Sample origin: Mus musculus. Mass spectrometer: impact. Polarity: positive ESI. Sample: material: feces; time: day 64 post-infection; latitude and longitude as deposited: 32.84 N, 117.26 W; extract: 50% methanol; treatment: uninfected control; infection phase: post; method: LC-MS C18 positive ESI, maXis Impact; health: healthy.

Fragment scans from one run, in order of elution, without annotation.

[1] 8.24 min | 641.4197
mz	INTENSITY
641.420	1000
612.918	21
612.420	42
505.296	27
447.278	29
389.248	23
389.216	23
175.135	45
117.095	49
117.058	32

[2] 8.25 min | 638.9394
mz	INTENSITY
635.740	423
612.920	551
612.417	792
447.255	402
389.247	467
233.175	391
175.137	809
157.109	559
117.094	1000
117.060	543

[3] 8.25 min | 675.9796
mz	INTENSITY
674.427	1000
673.388	642
641.920	811
641.420	766
505.341	607
233.182	507
175.138	562
133.092	647
131.075	781
117.092	518

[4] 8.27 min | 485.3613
mz	INTENSITY
485.360	1000
483.380	129

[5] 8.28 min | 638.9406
mz	INTENSITY
637.315	479
635.941	516
635.431	690
612.915	381
612.415	560
581.247	1000
505.306	420
175.134	396
117.094	499
117.061	534

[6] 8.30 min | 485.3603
mz	INTENSITY
485.359	1000
483.379	133

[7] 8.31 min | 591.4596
mz	INTENSITY
591.459	1000
589.432	10
589.366	15
554.367	30
322.244	18
321.242	104
294.215	21
293.212	121
175.136	10
89.065	11

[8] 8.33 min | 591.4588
mz	INTENSITY
591.460	1000
589.379	21
554.881	29
322.252	37
321.243	115
294.207	28
293.212	125
175.137	40
117.097	32
108.088	18

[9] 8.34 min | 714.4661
mz	INTENSITY
714.465	1000
709.434	28
651.391	30
593.352	34
389.253	25
361.184	27
233.177	30
186.127	29
175.136	40
117.096	47

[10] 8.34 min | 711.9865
mz	INTENSITY
709.430	511
708.476	413
651.393	473
535.309	473
505.342	408
477.271	435
447.293	534
389.250	549
175.137	787
117.095	1000

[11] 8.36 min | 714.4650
mz	INTENSITY
714.464	1000
709.430	36
477.265	26
447.292	23
419.225	26
361.185	27
175.136	44
157.123	25
117.096	47
103.043	32

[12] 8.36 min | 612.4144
mz	INTENSITY
612.414	1000
563.377	24
505.336	52
447.291	42
389.252	39
331.215	24
233.176	22
175.136	34
117.093	37
99.085	27

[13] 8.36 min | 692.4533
mz	INTENSITY
692.452	1000
665.405	32
607.365	25
549.326	30
447.287	25
433.240	24
389.251	29
186.126	30
175.135	46
117.095	44

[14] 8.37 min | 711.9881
mz	INTENSITY
709.451	1000
709.130	753
708.986	453
708.788	445
708.481	632
477.268	476
447.289	661
175.136	659
117.095	919
103.042	545

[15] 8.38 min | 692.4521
mz	INTENSITY
692.451	1000
665.408	27
607.368	39
447.294	26
433.242	30
389.251	34
233.177	26
175.135	49
117.095	51
103.044	34

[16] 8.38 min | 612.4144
mz	INTENSITY
612.415	1000
563.373	37
505.336	34
448.301	29
447.300	76
389.251	69
313.201	28
175.136	38
157.107	30
117.095	93

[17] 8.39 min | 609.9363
mz	INTENSITY
563.378	507
506.328	375
505.331	928
448.303	379
447.292	1000
389.252	912
369.352	619
331.208	573
175.134	867
117.094	956

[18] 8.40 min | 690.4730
mz	INTENSITY
665.409	589
663.443	362
607.369	410
549.330	447
491.286	395
233.179	358
175.136	1000
157.126	457
117.094	739
99.084	414

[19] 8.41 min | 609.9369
mz	INTENSITY
505.331	347
447.295	515
389.248	385
369.352	1000
331.210	274
313.200	285
257.225	310
243.212	238
175.136	584
117.094	482

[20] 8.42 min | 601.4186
mz	INTENSITY
597.343	477
563.380	803
506.333	495
505.339	641
447.297	784
389.251	906
331.212	483
233.181	511
175.136	541
117.093	1000

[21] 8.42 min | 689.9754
mz	INTENSITY
686.972	399
686.465	1000
665.403	177
663.456	175
389.253	155
291.216	147
233.180	229
175.138	391
117.094	281
115.079	180

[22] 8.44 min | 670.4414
mz	INTENSITY
670.440	1000
641.435	26
621.388	25
563.344	28
447.292	34
447.259	43
389.256	31
389.224	26
175.136	41
117.094	50

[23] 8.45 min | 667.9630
mz	INTENSITY
665.771	330
665.437	1000
665.097	923
664.763	824
563.349	281
389.217	293
233.178	265
175.138	331
117.096	357
117.059	309

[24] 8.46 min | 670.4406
mz	INTENSITY
670.440	1000
641.435	35
505.298	28
447.261	39
389.251	32
389.213	34
233.179	27
175.136	48
117.095	41
117.059	28

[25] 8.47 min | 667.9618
mz	INTENSITY
665.766	211
665.433	472
665.096	1000
664.763	963
664.454	330
641.441	189
505.304	212
389.252	242
175.136	327
117.094	291

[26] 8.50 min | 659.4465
mz	INTENSITY
659.452	417
563.356	375
505.296	396
447.265	473
375.236	417
233.176	412
175.136	1000
133.089	402
117.096	667
117.059	444

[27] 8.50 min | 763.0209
mz	INTENSITY
759.513	562
695.419	361
579.338	341
521.299	365
389.251	446
233.178	339
175.136	701
157.109	394
117.095	1000
99.085	418

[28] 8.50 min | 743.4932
mz	INTENSITY
743.489	1000
709.442	37
505.338	52
447.294	51
389.251	43
233.179	44
186.128	42
175.136	85
157.109	56
117.095	95

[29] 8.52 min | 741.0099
mz	INTENSITY
593.347	348
447.297	361
438.290	395
389.254	459
233.177	483
175.137	854
157.126	416
117.095	1000
103.043	297
99.085	308

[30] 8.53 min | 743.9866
mz	INTENSITY
743.989	1000
651.391	53
505.337	60
447.293	76
389.254	66
233.178	56
186.128	58
175.136	69
157.108	59
117.095	112

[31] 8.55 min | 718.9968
mz	INTENSITY
607.360	258
491.278	267
447.291	292
389.256	335
233.179	390
175.135	1000
157.126	342
157.106	332
117.094	715
115.081	344

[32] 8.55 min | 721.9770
mz	INTENSITY
721.976	1000
607.362	42
491.283	49
447.290	34
433.240	44
389.250	39
175.136	60
157.126	45
157.105	33
117.095	111

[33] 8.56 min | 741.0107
mz	INTENSITY
737.498	1000
505.335	664
447.296	592
438.289	500
409.270	428
389.251	511
233.177	485
175.136	812
117.095	951
99.086	381

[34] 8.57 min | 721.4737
mz	INTENSITY
721.473	1000
491.280	32
447.293	33
433.242	43
389.249	40
175.136	60
157.125	31
157.108	29
117.095	67
103.043	30

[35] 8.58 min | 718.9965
mz	INTENSITY
715.478	464
549.322	453
491.282	449
389.251	376
233.177	420
186.129	351
175.137	549
157.122	422
117.095	1000
103.043	480

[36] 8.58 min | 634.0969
mz	INTENSITY
621.419	522
563.378	473
505.336	744
447.294	894
389.253	1000
331.211	521
313.202	647
233.178	496
175.139	843
117.095	889

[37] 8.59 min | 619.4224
mz	INTENSITY
597.346	480
505.336	689
447.291	526
389.254	539
371.241	422
313.198	455
175.136	908
133.090	563
117.096	1000
87.048	452

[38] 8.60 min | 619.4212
mz	INTENSITY
597.340	314
540.009	346
505.334	431
484.294	320
447.293	301
389.251	754
331.211	318
175.137	501
117.095	1000
87.050	465

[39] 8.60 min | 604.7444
mz	INTENSITY
553.320	536
505.333	609
447.290	1000
433.275	371
389.247	606
369.357	421
331.214	383
177.117	538
175.136	495
117.095	716

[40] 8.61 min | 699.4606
mz	INTENSITY
699.460	1000
679.426	48
621.383	31
505.293	43
447.257	43
389.214	34
175.136	43
157.126	30
117.096	82
117.059	30

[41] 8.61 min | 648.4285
mz	INTENSITY
648.425	1000
645.471	122
645.417	115
645.072	129
613.420	110
612.914	257
612.414	471
337.237	97
175.137	109
117.095	137

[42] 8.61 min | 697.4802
mz	INTENSITY
670.460	553
563.344	499
447.258	760
389.249	547
371.239	475
233.178	730
175.137	1000
133.089	438
117.096	711
115.079	436

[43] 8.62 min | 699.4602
mz	INTENSITY
699.461	1000
679.423	37
670.452	33
621.382	38
447.290	34
447.257	35
389.250	36
389.215	35
175.138	36
117.095	63

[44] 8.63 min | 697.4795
mz	INTENSITY
670.461	624
563.349	421
505.300	523
447.289	598
447.261	576
389.250	631
389.221	481
186.125	419
175.136	905
117.094	1000

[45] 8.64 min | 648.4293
mz	INTENSITY
648.426	1000
645.742	111
645.416	187
645.083	249
613.421	96
612.919	138
612.420	258
505.330	72
175.138	149
117.094	126

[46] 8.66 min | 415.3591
mz	INTENSITY
205.125	90
192.111	30
191.109	177
177.094	96
165.095	37
152.082	161
151.079	1000
123.084	33

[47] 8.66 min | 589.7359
mz	INTENSITY
567.342	306
505.339	734
451.257	306
447.295	1000
440.275	338
393.208	306
389.257	438
233.178	313
175.136	452
117.095	852

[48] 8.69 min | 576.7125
mz	INTENSITY
576.710	1000
505.323	91
447.292	180
418.258	71
389.253	151
371.241	66
349.185	91
331.211	114
175.135	71
117.095	127

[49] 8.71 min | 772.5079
mz	INTENSITY
772.508	1000
651.392	44
535.307	47
505.332	42
447.291	48
233.177	45
186.125	46
175.136	67
117.095	95
99.085	41

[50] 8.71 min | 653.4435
mz	INTENSITY
595.737	421
447.292	284
389.248	256
371.239	249
331.211	233
177.114	243
175.136	499
157.126	258
133.091	307
117.095	1000

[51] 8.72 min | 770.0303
mz	INTENSITY
651.384	417
535.314	366
505.343	559
447.298	375
389.252	448
186.127	521
175.135	500
157.125	412
117.094	1000
115.078	397

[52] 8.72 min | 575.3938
mz	INTENSITY
573.436	854
572.042	494
447.287	1000
389.250	753
349.186	551
313.201	575
175.136	555
133.088	595
115.080	526
87.048	510

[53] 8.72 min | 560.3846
mz	INTENSITY
537.323	611
505.336	682
447.289	979
400.844	481
389.248	1000
371.252	540
313.202	699
175.134	414
117.093	925
87.048	506

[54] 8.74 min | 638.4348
mz	INTENSITY
505.331	558
389.253	497
331.214	449
233.177	371
177.113	433
175.135	604
133.089	622
117.095	1000
99.084	460
89.065	430

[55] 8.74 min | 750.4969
mz	INTENSITY
750.494	1000
748.490	42
748.157	65
747.820	91
747.488	99
505.340	39
433.245	37
175.136	44
157.126	40
117.095	57

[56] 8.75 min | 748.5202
mz	INTENSITY
746.185	162
745.850	312
745.518	725
745.182	1000
744.849	472
723.454	150
447.298	133
175.136	232
117.096	243
99.085	135

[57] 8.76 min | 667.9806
mz	INTENSITY
621.418	465
563.377	613
505.335	952
447.294	814
389.254	933
331.210	365
313.201	443
233.178	478
175.135	734
117.094	1000

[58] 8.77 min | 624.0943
mz	INTENSITY
622.030	1000
621.415	183
505.340	184
447.294	178
389.249	274
177.115	203
175.137	299
133.091	183
117.096	293
89.065	227

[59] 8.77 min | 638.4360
mz	INTENSITY
597.351	451
563.380	541
505.335	659
447.294	796
389.253	812
371.243	373
331.209	455
175.137	754
117.096	1000
99.086	462

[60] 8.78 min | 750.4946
mz	INTENSITY
750.494	1000
748.157	96
747.821	133
747.485	112
505.335	47
447.291	46
389.253	73
233.177	60
175.137	75
117.096	139

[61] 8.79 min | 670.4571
mz	INTENSITY
670.457	1000
621.419	43
563.378	59
505.336	68
447.294	75
389.253	74
313.203	28
175.135	45
117.095	70
99.085	20

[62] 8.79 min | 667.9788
mz	INTENSITY
664.424	470
621.423	527
563.378	633
505.335	744
447.294	958
389.251	849
233.178	456
175.136	849
117.095	1000
115.078	412

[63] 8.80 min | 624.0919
mz	INTENSITY
622.031	1000
621.420	361
611.362	372
553.322	392
505.340	607
447.294	570
389.253	467
175.137	559
117.095	645
99.084	366

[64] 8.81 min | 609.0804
mz	INTENSITY
567.336	711
563.376	646
447.288	962
393.213	593
389.254	758
331.210	498
313.201	553
175.134	487
133.091	496
117.095	1000

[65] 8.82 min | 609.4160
mz	INTENSITY
563.384	313
505.336	691
498.316	312
447.294	1000
393.211	408
389.255	783
177.114	298
175.134	492
133.090	478
117.095	796

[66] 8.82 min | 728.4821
mz	INTENSITY
728.481	1000
679.429	47
621.378	30
563.346	34
505.335	44
447.294	58
447.258	40
389.249	39
175.136	58
117.095	81

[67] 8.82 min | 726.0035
mz	INTENSITY
563.340	321
447.293	525
389.252	360
233.178	420
175.136	1000
157.126	322
117.095	946
117.059	348
115.080	444
99.084	468

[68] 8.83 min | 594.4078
mz	INTENSITY
563.378	519
505.326	911
447.290	874
389.251	698
349.186	736
175.137	652
157.124	448
142.942	446
117.095	1000
89.064	501

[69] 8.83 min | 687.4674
mz	INTENSITY
681.433	332
505.330	321
393.214	348
177.115	472
175.137	706
157.126	369
144.079	389
133.090	1000
117.095	646
89.063	693

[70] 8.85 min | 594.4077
mz	INTENSITY
581.348	595
563.377	469
505.331	783
447.291	1000
389.252	591
313.197	355
175.136	588
133.090	464
117.096	684
99.083	458

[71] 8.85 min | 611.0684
mz	INTENSITY
611.066	1000
567.339	73
563.379	69
505.334	109
447.289	151
440.274	60
393.211	57
389.253	145
255.155	62
117.097	86

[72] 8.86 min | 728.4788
mz	INTENSITY
728.478	1000
679.427	46
505.329	59
389.249	90
233.177	64
175.136	142
157.125	52
117.095	113
115.079	47
99.086	45

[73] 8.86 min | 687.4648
mz	INTENSITY
629.756	347
629.419	455
447.293	392
233.176	339
177.116	339
175.136	616
133.090	688
117.095	1000
115.078	351
99.084	443

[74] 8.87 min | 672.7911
mz	INTENSITY
670.961	630
670.455	1000
669.949	132
669.443	165
177.116	56
175.136	89
157.126	58
133.090	90
117.095	104
87.049	57

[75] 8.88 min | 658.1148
mz	INTENSITY
655.101	557
505.330	527
447.290	512
233.177	602
177.114	899
175.135	801
133.088	807
117.094	1000
115.079	679
89.064	708

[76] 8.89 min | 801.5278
mz	INTENSITY
801.528	1000
651.388	49
593.353	38
535.306	39
447.295	49
389.251	57
186.128	40
157.123	45
117.095	78
99.085	40

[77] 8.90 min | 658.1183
mz	INTENSITY
655.428	404
653.413	401
447.294	556
177.116	437
175.135	696
157.126	528
133.089	1000
117.095	801
115.078	414
87.049	431

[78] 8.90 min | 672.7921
mz	INTENSITY
670.959	880
670.458	1000
669.949	153
669.445	106
593.387	88
447.292	105
389.252	157
175.136	133
133.089	119
117.095	192

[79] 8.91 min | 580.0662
mz	INTENSITY
563.379	341
505.335	534
447.295	489
389.254	490
299.141	1000
177.114	207
175.138	385
133.090	274
117.094	343
99.084	319

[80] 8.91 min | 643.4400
mz	INTENSITY
640.417	665
637.412	590
463.287	608
175.136	779
157.127	485
133.090	907
117.095	1000
115.079	565
99.084	537
87.050	619

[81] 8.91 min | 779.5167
mz	INTENSITY
779.517	1000
665.404	55
505.339	47
447.295	71
389.254	52
233.177	50
175.136	86
157.123	42
157.108	46
117.095	91

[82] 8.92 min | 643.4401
mz	INTENSITY
640.416	325
447.293	292
177.114	422
175.136	298
157.127	313
133.090	467
117.095	1000
99.085	496
89.063	247
87.050	409

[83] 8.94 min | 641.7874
mz	INTENSITY
640.086	353
639.410	383
447.294	448
389.247	350
177.117	389
175.136	893
157.127	363
133.090	1000
117.095	917
89.064	607

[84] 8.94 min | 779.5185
mz	INTENSITY
779.518	1000
563.383	45
505.336	47
447.297	42
389.246	47
233.177	55
175.136	116
157.126	48
117.095	107
115.080	44

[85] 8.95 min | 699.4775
mz	INTENSITY
699.478	1000
679.458	48
621.416	52
563.377	52
505.336	59
447.293	78
389.254	59
313.199	36
175.136	49
117.095	74

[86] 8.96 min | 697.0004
mz	INTENSITY
679.462	382
621.423	448
563.378	574
505.335	667
447.295	926
389.252	654
175.137	794
157.125	421
157.109	390
117.095	1000

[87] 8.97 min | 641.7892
mz	INTENSITY
639.408	568
563.377	355
505.334	582
491.310	370
447.291	848
437.235	362
389.253	600
175.136	456
133.089	411
117.095	1000

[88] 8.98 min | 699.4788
mz	INTENSITY
699.479	1000
679.458	35
621.416	46
563.375	51
505.335	67
447.293	81
389.254	79
233.177	26
175.137	45
117.095	69

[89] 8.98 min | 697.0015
mz	INTENSITY
694.123	592
693.788	947
693.448	481
621.418	546
563.377	610
505.333	592
447.294	813
389.252	572
175.136	754
117.095	1000

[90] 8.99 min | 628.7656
mz	INTENSITY
625.384	476
567.337	423
505.332	686
447.292	747
389.251	792
355.072	453
175.135	1000
157.126	647
133.090	500
117.095	751

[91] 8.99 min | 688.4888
mz	INTENSITY
621.418	323
563.379	306
505.334	379
447.293	454
389.254	484
233.176	353
175.136	725
157.126	309
117.096	1000
115.080	265

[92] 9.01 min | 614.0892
mz	INTENSITY
611.893	497
611.396	1000
505.331	485
447.292	599
389.249	551
355.070	436
233.177	354
175.136	435
133.090	424
117.096	710

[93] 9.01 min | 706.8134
mz	INTENSITY
233.178	282
177.116	546
175.137	298
157.126	486
133.090	699
117.095	1000
115.079	306
99.085	282
89.065	304
87.049	448

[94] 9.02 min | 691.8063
mz	INTENSITY
621.417	301
447.292	422
389.253	390
233.175	338
175.136	589
157.126	312
133.090	590
117.095	1000
115.080	405
99.084	394

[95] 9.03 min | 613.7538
mz	INTENSITY
611.889	527
611.387	577
505.335	876
447.290	1000
389.247	860
355.070	557
349.185	659
175.137	907
133.089	770
117.095	869

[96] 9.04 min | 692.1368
mz	INTENSITY
563.372	423
447.293	410
389.251	408
175.137	820
144.081	456
133.089	759
117.095	1000
115.078	475
99.085	454
89.065	461

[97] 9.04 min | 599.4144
mz	INTENSITY
595.366	435
563.379	545
505.335	767
447.294	645
389.254	1000
363.200	305
233.178	505
175.135	373
133.089	428
117.095	758

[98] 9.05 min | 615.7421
mz	INTENSITY
615.740	1000
563.372	123
505.329	103
447.291	182
407.228	63
389.252	147
349.183	100
313.200	61
133.089	65
117.095	173

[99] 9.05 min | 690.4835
mz	INTENSITY
688.440	433
535.338	375
447.287	541
233.176	407
177.116	389
175.136	1000
133.090	575
117.095	935
115.079	444
99.084	406

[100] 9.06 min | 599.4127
mz	INTENSITY
595.365	441
563.377	509
505.335	812
447.292	1000
389.249	683
363.199	402
175.134	422
133.089	469
117.095	900
99.085	370

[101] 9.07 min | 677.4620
mz	INTENSITY
674.102	382
623.395	417
447.290	469
177.116	574
175.135	667
157.127	453
133.090	967
117.095	1000
115.080	526
99.084	409

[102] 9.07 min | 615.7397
mz	INTENSITY
615.741	1000
563.377	132
505.335	115
447.289	183
407.227	78
389.251	109
371.241	75
349.179	70
175.137	61
117.094	100

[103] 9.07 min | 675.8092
mz	INTENSITY
505.324	461
391.233	357
233.179	350
177.116	812
175.137	909
144.082	376
133.090	779
117.095	1000
115.079	480
89.065	350

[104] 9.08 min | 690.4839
mz	INTENSITY
688.440	417
679.457	330
563.374	463
505.333	499
447.294	538
389.252	550
177.117	417
175.137	657
117.095	1000
115.080	378

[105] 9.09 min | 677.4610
mz	INTENSITY
505.329	472
447.287	646
389.250	489
177.117	648
175.137	1000
133.088	704
117.095	870
115.079	550
89.065	407
87.050	434

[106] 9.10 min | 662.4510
mz	INTENSITY
659.766	500
659.690	566
659.435	517
579.369	392
447.290	427
175.136	908
157.127	353
133.089	663
117.095	1000
89.064	341

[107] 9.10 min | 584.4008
mz	INTENSITY
563.376	532
505.335	745
447.295	1000
432.269	603
389.251	963
331.213	438
319.174	479
175.136	509
117.096	766
99.086	499

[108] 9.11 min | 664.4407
mz	INTENSITY
664.438	1000
623.398	40
563.373	60
505.335	63
447.289	57
177.114	65
175.136	74
133.090	89
117.094	76
99.085	41

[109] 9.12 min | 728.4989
mz	INTENSITY
728.499	1000
679.461	42
621.417	59
563.378	82
505.335	96
447.294	95
389.253	71
233.177	42
175.136	74
117.095	88

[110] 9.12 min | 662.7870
mz	INTENSITY
659.947	449
621.414	429
447.291	655
177.114	505
175.135	1000
157.126	447
144.081	430
133.089	607
117.095	838
115.079	476

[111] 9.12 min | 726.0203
mz	INTENSITY
679.464	438
621.415	403
563.377	596
505.336	726
447.294	835
389.253	685
233.179	601
175.136	870
157.125	388
117.095	1000

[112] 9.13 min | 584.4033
mz	INTENSITY
582.371	690
581.049	725
563.377	500
551.345	457
505.334	653
493.300	457
447.296	1000
389.251	735
117.095	750
99.083	492

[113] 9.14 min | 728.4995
mz	INTENSITY
728.499	1000
679.463	47
621.418	51
563.376	69
505.336	93
447.293	90
389.252	76
175.137	75
157.107	38
117.095	71

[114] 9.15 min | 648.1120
mz	INTENSITY
621.421	504
563.376	631
505.334	877
447.295	931
389.251	489
175.136	799
133.090	944
117.096	1000
115.080	531
99.085	615

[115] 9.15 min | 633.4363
mz	INTENSITY
630.412	671
563.378	574
505.332	630
447.294	649
405.245	602
389.254	776
175.136	1000
133.089	915
117.095	820
99.085	649

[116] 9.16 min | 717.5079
mz	INTENSITY
621.417	427
563.375	442
505.337	597
447.294	601
389.251	725
233.179	451
175.136	737
157.126	390
117.094	1000
115.080	496

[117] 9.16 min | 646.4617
mz	INTENSITY
621.418	437
563.376	565
505.336	982
447.295	823
389.252	983
177.117	576
175.136	602
157.126	433
133.091	962
117.095	1000

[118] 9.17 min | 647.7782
mz	INTENSITY
625.376	427
621.416	464
563.381	595
505.334	637
447.292	920
393.211	424
389.253	663
175.136	893
133.090	751
117.095	1000
